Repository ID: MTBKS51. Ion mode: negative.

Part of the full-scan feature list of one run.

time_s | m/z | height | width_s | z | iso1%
568 | 420.787 | 5.1e0 | 5 | - | -
568 | 262.857 | 1.9e1 | 3 | - | -
568 | 293.180 | 1.4e1 | 4 | - | -
568 | 162.839 | 1.3e1 | 5 | - | -
568 | 272.792 | 1.2e1 | 4 | - | -
568 | 168.988 | 9.1e0 | 6 | - | -
569 | 469.792 | 9.7e0 | 5 | - | -
569 | 117.929 | 3.1e1 | 29 | - | -
569 | 218.865 | 9.1e0 | 4 | - | -
570 | 174.869 | 1.8e1 | 6 | - | -
571 | 199.862 | 1.4e1 | 7 | - | -
571 | 339.208 | 5.1e0 | 5 | - | -
572 | 168.995 | 8.1e0 | 4 | - | -
572 | 125.874 | 2.9e1 | 7 | - | -
572 | 160.846 | 1.2e1 | 9 | - | -
572 | 170.835 | 1.1e1 | 5 | - | -
572 | 405.266 | 9.1e0 | 7 | - | -
572 | 118.990 | 8.1e0 | 5 | - | -
573 | 134.985 | 7.1e0 | 5 | - | -
574 | 174.878 | 1.7e1 | 6 | - | -
574 | 171.885 | 8.1e0 | 4 | - | -
574 | 289.785 | 4.1e0 | 4 | - | -
574 | 134.892 | 1.5e1 | 3 | - | -
575 | 195.815 | 7.1e0 | 4 | - | -
575 | 122.898 | 7.1e0 | 9 | - | -
575 | 168.840 | 6.1e0 | 3 | - | -
575 | 146.941 | 1.8e1 | 6 | - | -
575 | 123.903 | 4.1e0 | 4 | - | -
576 | 352.854 | 9.4e0 | 4 | - | -
576 | 405.279 | 1.4e1 | 5 | - | -
576 | 162.982 | 1.3e1 | 3 | - | -
576 | 206.819 | 4.1e0 | 7 | - | -
577 | 137.010 | 3.2e1 | 10 | - | -
577 | 125.928 | 1.8e1 | 6 | - | -
577 | 118.998 | 4.1e0 | 4 | - | -
578 | 134.989 | 1.2e1 | 23 | - | -
578 | 100.934 | 3.1e1 | 47 | - | -
579 | 163.842 | 8.2e0 | 4 | - | -
579 | 101.926 | 8.1e0 | 3 | - | -
579 | 339.214 | 8.1e0 | 7 | - | -
